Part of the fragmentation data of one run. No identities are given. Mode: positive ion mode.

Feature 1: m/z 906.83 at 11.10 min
# m/z,Relative intensity
226.95,100
362.93,46
430.91,35
770.87,26
702.86,21
498.90,20
634.87,20
566.89,19
158.97,17
294.94,12
567.89,10
635.87,10
401.19,9
422.91,9
227.96,9
771.86,9
500.91,8
193.81,8
360.32,8
463.21,8
772.82,8
198.95,7
760.85,7
289.03,7
902.76,7
226.35,7
226.76,6
120.04,6
263.12,6
295.94,6
850.11,6
906.58,6
280.05,6
420.88,6
500.04,6
905.15,6

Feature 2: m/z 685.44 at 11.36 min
# m/z,Relative intensity
685.44,100
226.95,14
158.96,13
685.52,8
430.91,8
243.94,7
215.65,5
669.62,5
679.54,5
240.13,5
651.42,4
174.93,4
346.93,4
407.89,4
620.13,4
301.99,4
428.39,4
515.25,4
651.93,4
682.43,4
283.00,4
599.85,4
551.33,4
362.93,4
683.40,3

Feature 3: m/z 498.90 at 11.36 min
# m/z,Relative intensity
226.95,100
158.97,23
362.93,20
294.94,8
497.37,7
279.98,7
159.00,6
499.24,6
497.27,5
496.31,5
496.81,5
457.12,5
138.12,4
140.67,4
229.95,4
499.30,4
363.93,3
430.91,3

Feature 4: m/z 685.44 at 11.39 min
# m/z,Relative intensity
685.43,100
226.95,14
685.60,5
247.83,4
319.19,3
569.71,3
621.47,3
158.97,3
622.42,3
232.92,3
276.93,3
227.95,3
289.17,2
619.39,2
553.37,2
682.67,2
275.08,2
304.36,2
379.90,2
362.92,2
235.13,2
614.52,2
188.10,2
337.92,2
437.20,2
517.90,2
542.02,2
650.58,2
447.90,2
627.50,2
685.33,2
243.94,2
410.85,2

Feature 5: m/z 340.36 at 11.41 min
# m/z,Relative intensity
340.36,100
338.34,12
261.19,8
321.32,7
338.24,7

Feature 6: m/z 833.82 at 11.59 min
# m/z,Relative intensity
226.95,100
566.89,44
294.94,41
770.87,29
634.88,25
158.96,20
362.93,17
430.91,17
702.85,17
565.92,12
216.92,12
122.49,11
270.98,11
289.12,11
770.85,11
218.92,10
271.97,10
635.87,9
498.90,9
361.96,9
363.93,9
227.01,9
422.88,8
447.90,8
369.81,8
703.84,8
163.00,8
748.32,8
793.70,8
184.55,8
764.62,8
156.07,8
200.95,8
337.91,8
694.83,8
695.11,8

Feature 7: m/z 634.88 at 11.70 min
# m/z,Relative intensity
226.95,100
158.97,70
430.91,69
362.93,67
498.90,39
294.94,20
566.89,14
632.44,12
634.87,12
49.16,10
540.65,9
335.04,8
283.27,8
432.93,8
533.51,8
598.91,8
184.89,8
295.94,8
364.92,8
489.82,7
197.14,7
228.97,7
138.51,7
363.93,7
633.18,7
374.76,7
434.89,7
431.92,6
499.89,6
500.92,6
565.14,5
431.88,5

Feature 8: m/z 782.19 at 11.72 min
# m/z,Relative intensity
782.19,100
226.95,23
779.52,8
780.52,8
371.17,8
514.87,8
87.46,7
158.97,7
711.39,6
430.92,6
715.61,6
653.86,6
242.93,6
768.94,6
338.97,6
416.71,6
515.91,6
781.84,6
575.85,6
584.08,6
422.88,5
159.14,5
174.94,5
644.11,5
175.04,5
647.55,5
651.88,5
782.41,5
721.62,5
399.01,4
471.10,4
524.85,4
650.87,4
719.89,4
243.94,4
362.93,4

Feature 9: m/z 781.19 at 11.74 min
# m/z,Relative intensity
781.19,100
226.95,10
430.91,4
158.96,4
515.90,3
779.52,3
362.96,3
498.90,3
778.52,3
224.07,3
372.17,3
242.93,2
126.36,2
714.45,2
122.10,2
218.92,2
95.29,2
533.53,2
544.29,2
506.95,2
574.17,2
456.28,2
596.83,2
711.09,2
447.90,2
575.37,2
431.92,2
427.91,2
628.81,2
220.55,2
503.29,2
710.40,2
766.36,2
336.93,2
362.92,2
780.94,2

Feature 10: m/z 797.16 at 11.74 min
# m/z,Relative intensity
797.16,100
226.95,19
797.27,11
794.53,11
756.15,8
190.06,8
130.92,8
75.96,7
158.96,7
725.65,6
420.88,6
354.02,6
432.53,6
454.98,6
245.95,6
253.00,6
353.01,5
437.17,5
488.88,5
294.94,5
496.83,5
795.62,5
430.91,5
665.55,4
362.93,4
366.90,4

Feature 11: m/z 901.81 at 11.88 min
# m/z,Relative intensity
226.95,100
362.92,29
430.92,13
634.88,13
770.85,13
658.35,13
566.89,12
702.86,10
420.88,10
215.70,9
158.97,8
241.13,8
548.15,7
200.95,7
362.98,7
354.99,7
270.98,7
898.47,7
694.85,7
359.00,6
856.96,6
359.03,6
375.26,6
626.90,6
203.05,6
166.94,5
363.93,5
469.32,5
593.22,5
227.95,5
896.81,4
838.84,4

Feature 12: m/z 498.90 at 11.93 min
# m/z,Relative intensity
226.95,100
158.96,18
362.93,16
294.94,9
430.91,8
227.96,4
210.07,4
363.93,4
81.76,3
496.56,3
159.97,3
194.02,3
496.32,3
467.28,3
252.87,3
298.91,3
311.09,2
206.86,2
363.01,2
497.31,2
185.89,2
158.33,2
278.96,2
356.05,2
159.00,2
226.77,2
430.78,2
495.57,2
496.80,2
228.96,2

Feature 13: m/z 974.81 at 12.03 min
# m/z,Relative intensity
226.95,100
362.92,47
430.91,34
702.86,32
770.84,27
566.89,20
294.94,17
838.83,17
840.84,13
634.88,10
873.37,10
703.86,9
912.22,8
429.95,7
221.45,7
872.84,7
218.92,7
472.93,7
66.05,6
363.93,6
636.88,6
416.96,6
546.86,6
562.96,6
164.67,6
583.87,6
876.81,6
506.17,6
772.87,6
932.70,6
67.29,6
933.28,6
158.96,5
431.92,5
498.89,5
364.92,4

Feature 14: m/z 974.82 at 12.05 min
# m/z,Relative intensity
226.95,100
430.91,31
838.84,28
362.92,28
158.97,25
770.84,23
634.88,16
294.94,14
566.88,14
227.95,13
498.89,13
702.86,12
771.85,12
906.85,12
282.99,10
364.93,10
200.96,10
876.34,9
406.94,9
228.95,9
363.93,9
495.12,9
526.91,9
635.88,9
701.87,9
218.92,9
641.86,7
868.80,7
886.28,7
771.24,7
296.05,7
500.89,7
660.86,7
910.82,7
431.91,6
971.48,5

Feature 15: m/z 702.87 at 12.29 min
# m/z,Relative intensity
430.91,100
226.95,83
362.93,48
498.90,43
566.89,32
158.96,25
294.94,14
634.88,9
702.87,9
432.92,8
699.49,8
698.99,8
364.93,6
363.93,6
477.81,5
633.45,5
82.43,5
309.82,4
569.92,4
431.91,4
699.34,4
106.95,4
315.94,4
434.94,4
621.09,4
633.14,4
354.89,4
635.91,4
672.43,4
115.47,3
437.19,3
488.88,3
352.91,3
406.91,3
438.16,3
567.89,3

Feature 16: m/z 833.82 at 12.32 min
# m/z,Relative intensity
226.95,100
702.86,31
566.89,30
430.92,27
770.84,24
362.92,22
158.96,18
634.87,17
498.89,10
226.91,10
582.40,9
833.54,9
297.08,8
499.89,8
629.08,8
172.13,8
692.83,8
821.71,8
285.14,7
721.50,7
422.94,7
437.21,7
294.96,7
369.20,6
135.00,6
355.88,6
243.94,6
831.50,6
218.92,6
830.65,6
354.90,5
558.87,5
765.48,5

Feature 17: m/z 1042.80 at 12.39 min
# m/z,Relative intensity
226.95,100
362.93,44
430.91,26
906.83,20
498.90,19
634.88,18
770.84,18
158.96,15
566.90,15
771.86,12
838.94,11
702.87,10
404.91,9
431.91,9
974.81,9
838.83,9
430.97,8
227.96,8
214.57,7
265.96,7
907.85,7
90.98,7
910.48,7
232.90,7
363.91,7
774.31,7
118.55,6
202.29,6
567.88,6
769.67,6
292.96,6
839.83,6
975.67,6
542.87,6
916.26,6
976.86,6

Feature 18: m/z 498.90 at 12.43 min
# m/z,Relative intensity
226.95,100
362.93,21
158.96,18
294.94,9
430.91,7
228.97,5
364.93,4
431.91,4
227.95,3
496.32,3
73.36,3
496.83,3
243.62,3
227.06,3
295.07,2
230.04,2
295.94,2
363.93,2
497.25,2
63.04,2
84.49,2
295.28,2
431.38,2
496.47,2

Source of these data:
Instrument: maXis
Preparation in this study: Compounds in DMSO at 10 mM, pooled from plate wells, analysed by LC-MS/MS on a maXis qTOF.
Material: pooled drug library compounds in DMSO
Source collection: NIH clinical collection plate
Extract: DMSO
Run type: standard
Project: FDA(Selleckchemicals) NIHcollectionIandII
